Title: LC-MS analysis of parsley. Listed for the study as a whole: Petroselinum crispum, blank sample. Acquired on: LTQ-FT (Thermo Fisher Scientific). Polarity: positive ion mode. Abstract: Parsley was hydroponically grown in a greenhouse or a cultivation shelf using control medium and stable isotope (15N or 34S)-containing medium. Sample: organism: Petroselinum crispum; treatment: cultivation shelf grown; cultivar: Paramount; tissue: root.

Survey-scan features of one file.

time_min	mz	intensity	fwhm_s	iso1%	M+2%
38.78	518.2439	4.8e4	17	-	-
38.78	501.2162	2.7e4	17	-	-
38.78	387.2010	2.2e4	32	-	-
38.78	881.4228	2.1e4	21	-	-
38.78	632.1644	1.5e4	19	-	-
38.84	499.2377	7.0e4	64	24	-
38.84	410.1468	2.2e4	22	-	-
38.88	535.1082	4.2e4	19	28	-
38.88	540.2623	2.8e4	12	-	-
38.88	500.2393	1.7e4	39	-	-
38.88	571.1064	1.5e4	22	-	-
38.93	425.0921	9.5e4	31	16	-
38.93	533.1497	6.3e4	31	24	-
38.93	515.1391	6.0e4	27	21	-
38.93	977.3372	2.0e4	19	-	-
38.93	516.2613	1.6e4	33	-	-
38.93	497.1279	1.1e4	24	-	-
38.99	813.2079	1.6e5	19	37	-
38.99	463.2169	7.7e4	19	20	-
38.99	480.2432	6.8e4	22	30	-
38.99	509.2234	4.4e4	28	-	-
38.99	400.2173	2.8e4	16	-	-
38.99	651.1557	2.1e4	12	-	-
38.99	508.2016	2.0e4	16	-	-
38.99	962.2408	1.6e4	13	-	-
38.99	329.1225	1.6e4	13	-	-
38.99	485.1995	1.5e4	13	-	-
38.99	445.2043	1.5e4	16	-	-
38.99	508.2728	1.5e4	19	-	-
38.99	479.2126	1.3e4	25	-	-
39.04	851.4132	3.5e4	16	-	-
39.04	595.1643	3.2e4	16	-	-
39.04	536.1978	2.9e4	24	-	-
39.04	537.1970	2.2e4	27	-	-
39.04	453.1496	1.6e4	31	-	-
39.04	483.1975	1.6e4	31	-	-
39.04	617.3378	1.3e4	15	-	-
39.10	683.2659	6.5e4	27	35	-
39.10	465.2330	5.9e4	18	21	-
39.10	1127.6513	1.2e4	21	-	-
39.15	429.1030	1.1e4	28	-	-
39.15	563.8360	1.1e4	34	-	-
39.20	565.1193	1.2e4	21	-	-
39.20	700.2751	1.1e4	18	-	-
39.23	535.1824	2.3e4	31	-	-
39.23	719.2184	2.1e4	24	-	-
39.23	701.2640	1.8e4	21	-	-
39.30	758.2875	2.7e4	15	-	-
39.30	456.2116	2.0e4	15	-	-
39.30	740.2769	1.6e4	26	-	-
39.34	352.1599	1.6e4	15	-	-
39.40	760.3009	4.2e4	21	42	-
39.40	524.2336	3.8e4	21	-	-
39.40	494.1474	3.1e4	19	-	-
39.40	749.1892	1.7e4	18	-	-
39.45	311.1272	5.0e4	42	19	-
39.45	666.2327	3.8e4	26	-	-
39.45	770.2716	3.7e4	19	-	-
39.45	563.2122	3.2e4	21	-	-
39.45	1222.4562	2.7e4	11	-	-
39.45	323.1276	2.3e4	36	-	-
39.45	753.2468	2.1e4	16	-	-
39.45	427.0866	2.1e4	28	-	-
39.50	486.1603	6.8e4	26	24	-
39.50	802.2796	1.6e4	19	-	-
39.50	612.2501	1.4e4	28	-	-
39.50	1105.7496	1.4e4	23	-	-
39.55	480.1682	4.3e4	24	-	-
39.55	783.2532	3.0e4	26	-	-
39.55	747.0912	1.6e4	43	-	-
39.58	800.2811	1.4e5	22	-	-
39.58	465.2324	1.4e5	18	27	-
39.58	307.0815	2.6e4	22	-	-
39.58	601.2607	1.8e4	10	-	-
39.58	325.2104	1.2e4	295	-	-
39.61	457.0979	2.8e4	28	-	-
39.61	1124.1065	2.4e4	64	-	-
39.61	466.1906	2.2e4	18	-	-
39.61	655.2706	2.0e4	15	-	-
39.61	231.1708	1.4e4	9	-	-
39.61	654.2100	1.3e4	18	-	-
39.66	482.2593	1.1e5	18	19	-
39.66	531.1822	6.5e4	25	-	-
39.66	588.2498	5.5e4	32	-	-
39.66	562.9531	2.5e4	245	-	-
39.66	561.1935	1.9e4	44	-	-
39.66	491.1187	1.6e4	28	-	-
39.66	449.1631	1.6e4	15	-	-
39.66	392.2865	1.1e4	177	-	-
39.70	583.1647	1.2e5	22	-	-
39.70	341.1379	1.0e5	43	23	-
39.70	1034.4255	8.8e4	15	68	-
39.70	313.0917	8.1e4	19	-	-
39.70	521.1836	7.2e4	17	-	-
39.70	1046.4043	7.1e4	13	-	-
39.70	554.2584	7.1e4	25	36	-
39.70	473.1814	6.7e4	22	31	-
39.70	547.1559	5.6e4	25	36	-
39.70	500.1693	5.2e4	19	-	-
39.70	868.3245	5.1e4	19	-	-
39.70	699.2778	4.5e4	18	60	-
39.70	831.3194	4.2e4	15	-	-
39.70	963.3695	4.2e4	11	55	-
39.70	163.0752	4.2e4	22	-	-
39.70	964.8300	3.3e4	25	-	-
39.70	519.2129	3.0e4	87	-	-
39.70	962.2448	2.9e4	97	-	-
39.70	981.3718	2.6e4	15	-	-
39.70	557.1482	2.3e4	13	-	-
39.70	631.1340	2.3e4	19	-	-
39.70	1041.3618	2.2e4	13	-	-
39.70	609.1279	2.2e4	22	-	-
39.70	1120.5963	2.0e4	25	-	-
39.70	590.1033	1.8e4	11	-	-
39.70	570.2549	1.8e4	15	-	-
39.70	528.1728	1.8e4	13	-	-
39.70	161.0594	1.7e4	15	-	-
39.70	265.0699	1.4e4	18	-	-
39.70	294.5914	1.3e4	13	-	-
39.70	331.1011	1.2e4	15	-	-
39.70	301.0929	1.2e4	18	-	-
39.76	600.1937	8.8e4	19	35	-
39.76	445.1340	4.5e4	25	-	-
39.76	459.6966	4.1e4	13	-	-
39.76	750.2049	2.5e4	156	-	-
39.76	324.1067	2.4e4	19	-	-
39.76	575.2335	2.1e4	16	-	-
39.76	673.2230	1.7e4	53	-	-
39.76	480.4902	1.5e4	34	-	-
39.76	1125.8797	1.3e4	41	-	-
39.80	399.2009	7.9e4	23	-	-
39.80	404.1184	6.8e4	27	-	-
39.80	592.2628	3.7e4	13	-	-
39.80	416.2283	2.9e4	21	-	-
39.80	381.1900	2.5e4	23	-	-
39.80	614.7408	2.2e4	160	-	-
39.87	562.1768	8.6e4	29	23	-
39.87	532.2009	2.1e4	24	-	-
39.87	390.1391	1.6e4	26	-	-
39.87	249.0601	1.3e4	29	-	-
39.87	227.9826	1.1e4	117	-	-
39.92	885.3955	7.5e4	20	-	-
39.92	499.2378	7.2e4	23	-	-
39.92	470.1587	3.9e4	13	-	-
39.92	773.2482	3.7e4	17	-	-
39.92	353.1434	3.1e4	20	-	-
39.92	665.2442	2.9e4	20	-	-
39.92	387.0923	2.3e4	21	-	-
39.92	610.2364	2.3e4	34	-	-
39.92	613.6960	1.3e4	25	-	-
39.92	300.0906	1.3e4	13	-	-
39.97	505.2022	3.4e4	13	-	-
39.97	467.0822	2.1e4	20	-	-
39.97	603.2791	2.1e4	31	-	-
40.03	413.1075	7.4e4	29	-	-
40.03	411.1132	7.1e4	46	-	-
40.03	573.1652	5.8e4	22	-	-
40.03	249.1232	5.2e4	22	-	-
40.03	523.2150	4.6e4	19	39	-
40.03	535.1801	4.5e4	29	28	-
40.03	411.1769	3.3e4	17	-	-
40.03	502.2745	3.1e4	26	-	-
40.03	414.1938	2.8e4	16	-	-
40.03	437.1651	2.4e4	14	-	-
40.03	459.1492	1.7e4	14	-	-
40.09	540.2072	1.8e5	22	28	-
40.09	373.1278	1.4e5	22	21	-
40.09	570.2179	3.0e4	23	-	-
40.09	391.1966	2.5e4	17	-	-
40.09	837.1731	1.9e4	16	-	-
40.09	355.1173	1.9e4	26	-	-
40.09	643.2383	1.7e4	21	-	-
40.16	608.2157	9.6e4	28	36	-
40.16	757.2187	8.9e4	20	-	-
40.16	482.2589	6.1e4	20	-	-
40.16	591.1915	5.0e4	26	-	-
40.16	408.2227	2.6e4	23	-	-
40.16	496.2390	1.9e4	13	-	-
40.16	343.1173	1.8e4	21	-	-
40.23	380.1908	6.0e4	29	-	-
40.23	728.2385	4.8e4	21	-	-
40.23	345.0998	3.8e4	49	-	-
40.23	503.1905	3.5e4	16	-	-
40.23	670.2671	2.7e4	32	-	-
40.23	345.1538	2.4e4	23	-	-
40.23	425.1448	1.9e4	25	-	-
40.30	607.2022	1.0e5	40	-	-
40.30	432.1854	5.2e4	23	-	-
40.30	602.2736	5.2e4	18	-	-
40.30	572.1944	2.6e4	20	-	-
40.30	349.1394	1.6e4	25	-	-
40.30	699.2517	1.1e4	61	-	-
40.39	486.1532	7.0e4	20	-	-
40.39	561.1850	6.5e4	24	-	-
40.39	747.0898	1.7e4	88	-	-
40.48	606.2033	9.4e4	29	-	-
40.48	600.2576	7.5e4	25	30	-
40.48	589.1769	4.3e4	20	-	-
40.48	528.2650	4.1e4	25	-	-
40.48	658.2292	2.6e4	32	-	-
40.48	578.2113	2.4e4	25	-	-
40.48	369.1170	1.6e4	20	-	-
40.48	631.2615	1.3e4	29	-	-
40.48	1125.8789	1.2e4	40	-	-
40.57	511.2381	6.9e4	25	36	-
40.57	656.2181	5.6e4	49	37	-
40.57	395.0963	2.9e4	29	-	-
40.57	286.1280	2.0e4	29	-	-
40.57	591.1652	1.7e4	37	-	-
40.57	1120.6119	1.4e4	32	-	-
40.64	413.1073	1.4e5	29	17	-
40.64	430.1340	1.0e5	29	25	-
40.64	499.2379	4.4e4	20	-	-
40.64	765.2204	2.3e4	26	-	-
40.64	714.2698	1.2e4	21	-	-
40.64	269.1019	1.2e4	23	-	-
40.71	551.2120	8.0e4	18	29	-
40.71	717.2017	5.5e4	18	34	-
40.71	832.2476	4.3e4	18	-	-
40.71	586.2445	4.1e4	15	-	-
40.71	497.2222	3.4e4	52	-	-
40.71	507.2060	2.4e4	17	-	-
40.71	632.2138	1.9e4	20	-	-
40.71	251.0911	1.9e4	32	-	-
40.71	291.0834	1.1e4	21	-	-
40.76	602.2078	1.2e5	17	31	-
40.76	585.1826	5.4e4	26	-	-
40.76	679.2222	4.2e4	37	-	-
40.76	448.2109	2.9e4	14	-	-
40.76	787.2657	2.7e4	20	-	-
40.76	445.1315	2.7e4	37	-	-
40.76	879.2499	1.8e4	25	-	-
40.76	562.0722	1.3e4	16	-	-
40.81	436.2171	3.8e4	22	-	-
40.81	484.3005	3.7e4	14	-	-
40.81	730.2916	3.7e4	16	43	-
40.81	563.2119	3.4e4	20	-	-
40.81	449.1622	1.3e4	24	-	-
40.81	324.1068	1.1e4	40	-	-
40.87	471.1128	1.3e5	29	21	-
40.87	434.2014	1.0e5	18	18	-
40.87	982.4498	2.5e4	18	-	-
40.87	509.0681	2.0e4	26	-	-
40.87	199.0290	1.3e4	88	-	-
40.91	482.2592	9.0e4	18	24	-
40.91	642.2392	5.4e4	32	31	-
40.91	516.1692	2.6e4	25	-	-
40.91	223.0599	2.3e4	25	-	-
40.91	493.0942	1.5e4	22	-	-
40.91	416.2090	1.4e4	21	-	-
40.97	465.2323	9.2e4	18	19	-
40.97	436.3423	1.3e4	159	-	-
40.97	343.1393	1.1e4	14	-	-
40.97	486.1582	1.1e4	12	-	-
41.00	474.2550	2.5e4	15	-	-
41.00	781.2191	1.7e4	18	-	-
41.00	502.2845	1.6e4	12	-	-
41.05	495.1500	7.2e4	22	22	-
41.05	530.1854	6.1e4	22	-	-
41.05	458.2231	4.9e4	16	-	-
41.05	589.1916	3.6e4	28	-	-
41.05	635.2315	3.5e4	12	-	-
41.05	513.1593	2.4e4	22	-	-
41.05	670.2725	2.0e4	14	-	-
41.05	247.0966	1.2e4	15	-	-
41.11	536.1983	4.9e4	21	46	-
41.11	488.2122	4.6e4	19	-	-
41.11	414.1942	3.8e4	16	-	-
41.11	339.0918	2.8e4	18	-	-
41.11	441.1964	2.0e4	16	-	-
41.17	441.1022	5.0e4	27	-	-
41.17	602.2745	4.9e4	32	36	-
41.17	463.1422	3.8e4	19	-	-
41.17	325.1126	3.4e4	12	-	-
41.17	559.1569	2.6e4	10	-	-
41.17	622.1956	1.8e4	26	-	-
41.17	563.8365	1.4e4	26	-	-
41.23	557.1833	1.2e5	20	26	-
41.23	580.2590	1.0e5	16	30	-
41.23	573.1580	9.7e4	20	29	-
41.23	535.2001	7.3e4	12	-	-
41.23	924.3315	7.0e4	12	-	-
41.23	211.0963	5.7e4	20	-	-
41.23	596.2547	5.2e4	16	-	-
41.23	614.3395	4.1e4	22	-	-
41.23	588.1128	3.9e4	12	-	-
41.23	614.7417	2.3e4	117	-	-
41.23	612.6473	2.3e4	53	-	-
41.23	498.2553	2.1e4	26	-	-
41.23	336.1071	1.7e4	29	-	-
41.23	218.1023	1.4e4	24	-	-
41.23	551.1730	1.1e4	19	-	-
41.27	745.2150	8.4e4	20	-	-
41.27	572.2380	7.3e4	20	27	-
41.27	197.0806	5.9e4	20	-	-
41.27	762.2465	4.5e4	16	-	-
41.27	517.7172	2.9e4	189	-	-
41.27	605.1681	2.5e4	23	-	-
41.27	967.4240	2.3e4	12	-	-
41.27	1127.6414	2.0e4	27	-	-
41.27	391.1967	1.7e4	13	-	-
41.27	435.1287	1.6e4	12	-	-
41.27	467.0490	1.3e4	12	-	-
41.32	363.1796	1.4e5	16	20	-
41.32	729.2221	1.0e5	16	33	-
41.32	525.2329	8.7e4	16	-	-
41.32	345.1691	8.2e4	19	-	-
41.32	355.1018	7.4e4	24	-	-
41.32	327.1586	4.6e4	16	-	-
41.32	378.1576	4.4e4	22	-	-
41.32	502.1559	2.5e4	26	-	-
41.32	408.2212	2.4e4	19	-	-
41.32	505.2049	2.2e4	19	-	-
41.32	438.0973	2.2e4	16	-	-
41.32	560.3210	1.8e4	176	-	-
41.38	425.0919	7.5e4	31	12	-
41.38	681.1660	3.8e4	20	-	-
41.38	467.2491	3.6e4	16	-	-
41.38	519.2128	2.2e4	24	-	-
41.38	413.1436	2.1e4	44	-	-
41.38	1124.1101	1.9e4	20	-	-
41.38	1122.3618	1.6e4	31	-	-
41.38	839.1690	1.3e4	98	-	-
41.44	652.2081	1.6e5	26	27	-
41.44	635.1818	8.4e4	28	27	-
41.44	611.1606	3.8e4	20	-	-
41.44	787.2628	3.7e4	24	-	-
41.44	393.1399	2.6e4	13	-	-
41.44	447.2237	2.2e4	17	-	-
41.44	520.1797	2.1e4	37	-	-
41.44	265.1431	2.0e4	15	-	-
41.44	673.2208	1.7e4	49	-	-
41.44	247.0595	1.6e4	13	-	-
41.49	480.2439	9.1e4	15	17	-
41.49	463.2174	7.9e4	13	-	-
41.49	548.1428	5.9e4	15	-	-
41.49	265.0702	4.5e4	15	-	-
41.49	283.0811	4.4e4	21	-	-
41.49	324.1076	4.3e4	15	-	-
41.49	398.6472	2.5e4	15	-	-
41.49	295.1021	2.4e4	20	-	-
41.49	561.1969	2.1e4	55	-	-
41.49	645.2732	2.1e4	15	-	-
41.49	773.2404	1.9e4	22	-	-
41.49	959.6799	1.8e4	73	-	-
41.49	445.2063	1.7e4	17	-	-
41.49	527.2326	1.5e4	25	-	-
41.54	445.1328	9.3e4	17	-	-
41.54	463.1605	8.3e4	21	25	-
41.54	482.2584	5.8e4	27	19	-
41.54	301.1058	4.1e4	21	-	-
41.54	503.1545	2.9e4	17	-	-
41.54	577.2503	2.6e4	13	-	-
41.54	481.1312	1.9e4	26	-	-
41.54	565.1541	1.8e4	11	-	-
41.54	319.1173	1.8e4	17	-	-
41.54	838.3067	1.2e4	24	-	-
41.60	519.1266	2.4e4	17	-	-
41.60	372.0926	2.3e4	35	-	-
41.60	603.2839	1.1e4	21	-	-
41.63	490.2277	8.3e4	17	28	-
41.63	473.2007	5.3e4	17	-	-
41.63	977.3400	1.1e4	17	-	-
41.66	512.2337	1.2e5	15	-	-
41.66	459.1854	8.2e4	20	26	-
41.66	921.2797	4.2e4	34	-	-
41.66	1083.3375	2.8e4	21	-	-
41.66	495.2089	2.3e4	21	-	-
41.66	263.0911	2.3e4	18	-	-
41.72	449.1646	1.0e5	25	-	-
41.72	542.2450	9.2e4	14	-	-
41.72	466.1913	9.0e4	20	20	-
41.72	442.1704	7.8e4	16	-	-
41.72	363.1647	6.1e4	14	-	-
41.72	425.1436	5.9e4	16	-	-
41.72	940.4639	5.4e4	14	-	-
41.72	431.1533	3.9e4	25	-	-
41.72	676.2245	1.5e4	19	-	-
41.79	478.2285	4.5e4	14	-	-
41.79	679.2221	2.1e4	24	-	-
41.79	847.0630	1.1e4	55	-	-
41.87	401.1802	1.3e5	26	19	-
41.87	540.1700	9.5e4	23	26	-
41.87	361.0910	5.7e4	23	-	-
41.87	344.1332	3.3e4	26	-	-
41.87	607.1865	3.1e4	22	-	-
41.87	446.1372	2.2e4	26	-	-
41.87	441.1727	2.1e4	14	-	-
41.87	497.2240	1.7e4	28	-	-
41.87	846.0784	1.2e4	26	-	-
41.87	416.2098	1.2e4	36	-	-
41.95	473.1651	1.7e5	23	23	-
41.95	608.2185	7.9e4	23	-	-
41.95	554.2231	5.6e4	23	-	-
41.95	402.1329	3.1e4	19	-	-
41.95	464.2484	2.4e4	23	-	-
41.95	514.1865	2.3e4	40	-	-
41.95	612.6442	1.9e4	32	-	-
41.95	489.1551	1.9e4	22	-	-
41.95	564.1929	1.9e4	23	-	-
